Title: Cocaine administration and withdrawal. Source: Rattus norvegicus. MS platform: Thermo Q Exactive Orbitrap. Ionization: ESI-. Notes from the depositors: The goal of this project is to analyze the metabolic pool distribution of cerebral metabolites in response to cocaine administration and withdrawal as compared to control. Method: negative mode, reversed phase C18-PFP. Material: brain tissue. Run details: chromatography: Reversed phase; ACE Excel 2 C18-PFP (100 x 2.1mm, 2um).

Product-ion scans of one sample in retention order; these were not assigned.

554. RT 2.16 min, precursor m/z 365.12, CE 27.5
(203.06,18)
(245.19,3)
(275.05,100)
(287.02,3)
(305.05,8)
(317.01,29)
(347.02,4)

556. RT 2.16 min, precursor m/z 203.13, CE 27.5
(116.00,26)
(142.05,10)
(158.98,100)
(160.12,6)
(186.00,10)

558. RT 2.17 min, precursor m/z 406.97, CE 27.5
(203.11,100)

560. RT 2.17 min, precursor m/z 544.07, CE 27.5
(203.00,100)

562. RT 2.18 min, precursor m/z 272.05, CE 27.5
(153.12,5)
(190.04,9)
(191.92,100)
(193.12,9)
(210.08,4)
(254.13,11)

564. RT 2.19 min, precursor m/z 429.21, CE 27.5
(203.01,22)
(224.99,100)
(226.07,9)
(265.02,7)
(266.11,14)
(267.26,5)
(298.05,8)
(339.09,13)
(400.15,3)

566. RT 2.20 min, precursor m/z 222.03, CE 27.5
(178.03,100)

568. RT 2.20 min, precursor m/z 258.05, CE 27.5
(171.11,4)
(178.04,100)
(179.08,13)
(194.11,6)
(198.98,4)
(212.98,3)

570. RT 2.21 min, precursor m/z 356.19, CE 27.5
(194.01,100)

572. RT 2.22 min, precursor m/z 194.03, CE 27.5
(121.94,6)
(123.00,100)
(123.97,9)
(135.04,23)
(194.08,71)

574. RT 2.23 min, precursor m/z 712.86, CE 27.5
(353.06,5)
(355.56,39)
(356.19,100)
(502.16,5)
(533.63,4)
(550.48,17)
(593.29,4)
(600.60,5)
(652.30,8)
(668.22,4)
(693.98,4)
(694.67,5)
(695.41,8)
(696.65,4)

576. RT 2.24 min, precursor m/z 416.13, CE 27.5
(373.37,7)
(398.38,11)
(399.13,100)

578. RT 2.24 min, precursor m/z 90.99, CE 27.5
(58.94,5)
(70.98,9)
(88.94,4)
(90.94,100)

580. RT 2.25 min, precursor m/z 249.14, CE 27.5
(112.99,4)
(130.96,100)
(174.07,8)

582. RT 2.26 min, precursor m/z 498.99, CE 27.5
(249.05,100)

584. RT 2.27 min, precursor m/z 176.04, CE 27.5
(133.02,1)
(148.04,7)
(149.08,1)
(156.96,1)
(175.95,100)

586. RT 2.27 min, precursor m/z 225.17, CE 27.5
(80.89,19)
(82.08,3)
(82.94,100)
(84.11,6)
(124.97,13)
(143.06,28)
(193.07,3)
(207.14,60)
(208.12,7)
(209.03,20)
(209.92,6)

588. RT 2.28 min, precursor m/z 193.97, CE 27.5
(122.26,9)
(122.96,99)
(134.99,20)
(194.07,100)

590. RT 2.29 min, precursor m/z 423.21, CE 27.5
(217.01,100)
(218.08,13)
(261.05,7)
(379.10,33)
(380.25,5)

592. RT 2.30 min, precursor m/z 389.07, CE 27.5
(194.09,100)

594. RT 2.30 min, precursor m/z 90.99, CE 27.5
(58.97,7)
(70.91,8)
(88.91,4)
(90.92,100)

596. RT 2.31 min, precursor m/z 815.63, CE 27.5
(685.45,6)
(763.06,7)
(766.71,5)
(775.53,11)
(776.43,8)
(784.76,100)
(785.51,23)
(789.25,10)
(793.64,28)
(794.43,9)
(797.60,97)
(798.49,13)
(806.51,61)
(807.56,6)

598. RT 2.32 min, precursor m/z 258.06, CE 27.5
(178.04,4)
(199.03,100)
(240.15,4)

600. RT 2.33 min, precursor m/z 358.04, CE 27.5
(122.04,100)

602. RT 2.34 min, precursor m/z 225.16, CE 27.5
(81.00,16)
(82.89,100)
(124.03,3)
(125.08,11)
(143.02,27)
(180.93,7)
(182.01,4)
(192.09,4)
(207.11,61)
(208.30,11)
(209.14,22)

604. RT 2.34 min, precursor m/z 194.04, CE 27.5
(122.02,9)
(122.99,100)
(124.06,8)
(135.01,25)
(149.15,3)
(152.09,4)
(193.98,77)

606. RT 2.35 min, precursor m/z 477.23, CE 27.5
(377.11,100)
(378.11,14)

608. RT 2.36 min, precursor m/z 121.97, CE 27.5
(77.08,1)
(77.99,11)
(121.94,100)

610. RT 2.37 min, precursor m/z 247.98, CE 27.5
(134.01,8)
(204.00,100)

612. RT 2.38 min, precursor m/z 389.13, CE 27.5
(233.14,28)
(234.18,4)
(245.11,6)
(248.12,5)
(263.07,27)
(264.22,6)
(265.12,10)
(277.12,16)
(289.17,13)
(307.11,92)
(308.21,19)
(309.07,100)
(310.16,18)
(374.07,4)

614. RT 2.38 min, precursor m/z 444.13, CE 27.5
(192.01,20)
(207.03,8)
(283.20,5)
(383.08,33)
(400.07,100)
(401.13,4)
(427.05,61)

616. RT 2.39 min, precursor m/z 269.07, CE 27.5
(113.05,4)
(131.00,42)
(181.15,7)
(194.09,10)
(207.01,7)
(225.06,41)
(241.05,6)
(251.06,100)
(255.08,3)

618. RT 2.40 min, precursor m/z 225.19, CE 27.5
(81.01,13)
(82.89,100)
(125.03,6)
(143.05,31)
(181.08,3)
(192.10,14)
(193.05,3)
(207.25,50)
(209.10,11)

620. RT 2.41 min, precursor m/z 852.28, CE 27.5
(272.03,21)
(499.16,66)
(500.16,12)
(579.07,13)
(741.02,11)
(820.17,66)
(821.20,26)
(829.17,27)
(830.08,9)
(832.89,17)
(833.50,26)
(834.12,21)
(842.11,100)
(843.01,12)

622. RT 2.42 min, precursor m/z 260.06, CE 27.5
(130.93,100)

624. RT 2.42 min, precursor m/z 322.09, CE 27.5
(159.99,100)
(161.04,9)

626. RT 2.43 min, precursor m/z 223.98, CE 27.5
(191.97,100)

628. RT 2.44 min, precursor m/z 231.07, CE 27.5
(73.95,80)
(155.93,100)
(187.10,6)
(188.13,10)

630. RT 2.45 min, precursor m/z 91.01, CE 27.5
(58.95,6)
(70.98,7)
(88.98,4)
(91.02,100)

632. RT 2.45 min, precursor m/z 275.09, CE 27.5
(108.96,12)
(127.00,100)
(146.94,11)
(230.10,14)
(231.13,14)

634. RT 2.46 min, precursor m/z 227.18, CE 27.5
(73.93,66)
(83.09,35)
(84.01,37)
(97.98,100)
(98.84,6)
(116.05,47)
(125.94,7)
(141.95,26)
(144.01,11)
(182.95,20)
(194.92,10)
(208.15,42)
(209.07,30)
(227.18,7)

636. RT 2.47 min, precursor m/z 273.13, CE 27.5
(229.03,100)
(230.14,3)

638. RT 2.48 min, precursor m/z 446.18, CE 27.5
(334.16,5)
(364.20,12)
(366.14,100)
(367.12,20)
(401.13,3)

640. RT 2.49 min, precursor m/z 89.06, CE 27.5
(71.06,1)
(88.95,100)

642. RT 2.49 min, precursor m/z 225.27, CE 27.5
(80.98,14)
(82.97,100)
(84.08,4)
(125.01,9)
(143.01,21)
(191.89,3)
(207.13,47)
(208.02,8)
(209.03,12)

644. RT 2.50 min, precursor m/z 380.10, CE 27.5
(363.08,100)
(364.20,4)

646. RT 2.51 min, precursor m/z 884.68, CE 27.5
(755.60,5)
(764.51,26)
(765.42,5)
(773.65,100)
(774.43,11)
(866.37,4)

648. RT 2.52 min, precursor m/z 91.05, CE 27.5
(59.05,7)
(70.95,8)
(88.97,5)
(90.92,100)

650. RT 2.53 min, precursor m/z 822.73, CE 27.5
(426.37,4)
(446.30,6)
(782.70,11)
(791.62,100)
(792.57,18)
(795.70,12)
(796.45,3)
(799.37,4)
(800.72,31)
(801.56,5)
(804.67,89)
(805.47,17)
(813.50,57)

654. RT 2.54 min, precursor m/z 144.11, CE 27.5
(99.06,1)
(101.10,1)
(125.01,1)
(143.98,100)

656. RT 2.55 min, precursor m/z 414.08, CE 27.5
(190.05,20)
(251.02,18)
(294.13,4)
(334.17,4)
(338.10,10)
(341.10,52)
(353.15,30)
(354.11,7)
(355.19,28)
(369.61,5)
(370.22,20)
(396.31,34)
(397.07,100)
(398.19,5)

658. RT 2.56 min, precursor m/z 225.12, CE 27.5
(81.03,16)
(82.92,100)
(125.08,8)
(143.08,27)
(180.92,4)
(192.11,5)
(207.08,59)
(209.11,17)

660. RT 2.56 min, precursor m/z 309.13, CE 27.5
(265.00,100)
(266.00,7)

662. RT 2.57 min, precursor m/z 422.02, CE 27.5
(334.18,8)
(378.03,31)
(404.99,100)

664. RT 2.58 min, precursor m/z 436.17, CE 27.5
(341.21,8)
(359.93,6)
(377.01,4)
(419.14,100)
(420.10,22)

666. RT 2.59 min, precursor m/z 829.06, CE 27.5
(353.03,7)
(397.12,5)
(414.17,100)

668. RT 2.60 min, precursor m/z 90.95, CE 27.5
(58.98,6)
(70.91,10)
(88.95,4)
(90.99,100)

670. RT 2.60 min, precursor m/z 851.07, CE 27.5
(414.19,11)
(419.15,21)
(436.11,100)
(437.19,5)
(739.82,3)
(817.20,21)
(833.36,13)
(834.07,91)
(835.18,10)

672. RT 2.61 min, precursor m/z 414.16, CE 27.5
(190.03,17)
(192.09,3)
(293.09,3)
(294.13,5)
(334.14,4)
(341.11,48)
(353.12,29)
(355.21,5)
(396.36,28)
(397.09,100)

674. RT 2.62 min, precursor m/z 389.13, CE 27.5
(195.08,4)
(229.99,4)
(231.14,3)
(233.17,3)
(245.11,8)
(248.03,8)
(263.10,39)
(264.16,4)
(289.10,14)
(292.11,3)
(307.11,100)
(308.16,16)
(309.16,5)

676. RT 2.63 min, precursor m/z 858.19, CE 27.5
(726.11,7)
(747.81,15)
(748.53,14)
(757.16,12)
(817.96,7)
(818.76,8)
(827.03,65)
(827.64,100)
(835.85,21)
(836.66,20)
(840.16,85)
(841.02,20)
(849.01,30)
(849.66,6)

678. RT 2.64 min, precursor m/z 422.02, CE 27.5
(334.16,7)
(378.01,34)
(405.09,100)

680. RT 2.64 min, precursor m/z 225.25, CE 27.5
(80.88,17)
(82.99,100)
(84.01,5)
(124.97,9)
(143.03,27)
(207.03,60)
(208.09,7)
(209.12,6)

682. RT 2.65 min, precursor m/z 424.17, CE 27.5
(379.09,14)
(405.36,8)
(406.05,44)
(407.04,100)
(408.10,7)

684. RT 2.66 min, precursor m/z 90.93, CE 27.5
(58.92,6)
(70.98,9)
(88.88,3)
(90.92,100)

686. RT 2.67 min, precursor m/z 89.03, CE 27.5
(88.93,100)

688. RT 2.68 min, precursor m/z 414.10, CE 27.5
(190.07,5)
(282.18,4)
(338.07,35)
(341.18,12)
(353.01,8)
(355.04,100)
(396.16,11)
(397.12,31)

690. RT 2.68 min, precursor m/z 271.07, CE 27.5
(112.98,9)
(130.96,100)
(132.13,3)
(192.04,3)
(196.01,43)
(197.15,12)
(209.27,10)
(227.13,45)
(228.30,3)
(252.49,5)
(253.25,9)

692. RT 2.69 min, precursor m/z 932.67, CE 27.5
(718.88,4)
(749.95,5)
(870.65,4)
(888.02,3)
(892.39,6)
(893.04,3)
(901.71,100)
(902.60,26)
(909.77,6)
(910.79,17)
(911.73,17)
(914.67,47)
(915.48,23)
(923.52,9)

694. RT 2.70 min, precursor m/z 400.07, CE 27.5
(190.00,11)
(192.06,39)
(207.07,20)
(382.98,100)

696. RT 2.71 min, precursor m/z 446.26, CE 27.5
(334.11,7)
(364.13,13)
(366.13,100)
(367.23,20)

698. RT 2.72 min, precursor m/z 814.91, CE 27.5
(294.05,4)
(338.06,31)
(355.17,11)
(383.11,13)
(400.15,100)
(414.10,96)
(797.82,3)

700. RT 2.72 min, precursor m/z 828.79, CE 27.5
(294.09,5)
(338.01,37)
(355.19,13)
(414.11,100)

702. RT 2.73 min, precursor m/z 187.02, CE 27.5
(79.85,24)
(80.83,25)
(106.96,46)
(107.93,1)
(186.93,100)

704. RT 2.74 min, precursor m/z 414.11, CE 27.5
(337.46,4)
(338.16,33)
(355.11,100)
(396.11,6)
(397.06,4)

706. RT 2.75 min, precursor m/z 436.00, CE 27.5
(360.07,45)
(361.01,6)
(376.99,100)
(378.10,12)
(419.03,23)

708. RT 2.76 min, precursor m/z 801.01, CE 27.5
(383.07,7)
(400.12,100)

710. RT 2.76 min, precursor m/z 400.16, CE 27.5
(190.00,21)
(191.97,100)
(206.97,46)
(383.04,82)

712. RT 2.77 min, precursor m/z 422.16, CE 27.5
(405.03,100)
(406.08,11)

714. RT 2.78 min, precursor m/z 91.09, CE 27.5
(58.95,6)
(70.91,9)
(89.00,5)
(90.88,100)

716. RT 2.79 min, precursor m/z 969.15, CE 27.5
(526.32,25)
(586.25,44)
(587.45,11)
(679.22,11)
(774.29,17)
(816.98,10)
(825.92,16)
(826.62,11)
(849.42,8)
(946.60,7)
(950.86,15)
(953.84,58)
(954.66,100)
(955.53,12)

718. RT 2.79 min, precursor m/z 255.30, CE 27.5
(125.28,20)
(166.10,17)
(174.88,14)
(194.98,14)
(196.12,14)
(210.16,63)
(211.12,58)
(212.15,37)
(224.24,17)
(235.25,20)
(235.98,14)
(237.15,64)
(238.24,20)
(255.20,100)

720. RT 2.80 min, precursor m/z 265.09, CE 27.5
(151.96,9)
(159.94,20)
(172.08,13)
(173.20,9)
(177.99,10)
(178.96,10)
(191.14,13)
(192.94,100)
(194.06,26)
(206.02,13)
(222.91,76)
(231.11,15)
(237.02,50)
(250.07,20)

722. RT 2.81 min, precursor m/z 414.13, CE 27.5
(282.16,6)
(336.51,4)
(337.26,10)
(338.12,34)
(340.97,5)
(355.02,100)
(369.23,16)
(370.22,6)
(396.05,7)
(397.09,15)

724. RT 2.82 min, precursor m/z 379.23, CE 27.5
(217.00,100)
(218.12,8)
(335.19,4)
(361.06,4)

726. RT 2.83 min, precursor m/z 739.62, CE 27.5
(637.18,3)
(646.04,7)
(666.36,6)
(699.18,16)
(700.10,7)
(708.12,78)
(709.03,19)
(710.38,8)
(711.40,4)
(717.18,11)
(721.14,79)
(722.11,18)
(729.96,100)
(730.98,7)

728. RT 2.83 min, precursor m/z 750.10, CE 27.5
(635.16,12)
(657.11,14)
(657.92,4)
(666.31,9)
(688.26,9)
(710.25,15)
(711.08,5)
(718.98,100)
(719.85,15)
(728.09,91)
(728.87,20)
(731.39,16)
(732.46,17)
(740.95,46)

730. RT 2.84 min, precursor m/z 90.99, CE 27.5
(58.98,6)
(71.04,7)
(88.92,3)
(90.98,100)

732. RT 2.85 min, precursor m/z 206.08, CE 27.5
(161.94,100)

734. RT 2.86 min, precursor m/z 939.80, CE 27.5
(748.69,6)
(879.70,6)
(886.59,5)
(899.87,10)
(907.17,6)
(908.66,100)
(909.63,41)
(915.66,7)
(917.46,8)
(918.66,18)
(921.76,50)
(922.59,30)
(930.44,8)
(931.11,5)

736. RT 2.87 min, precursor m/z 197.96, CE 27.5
(181.03,100)
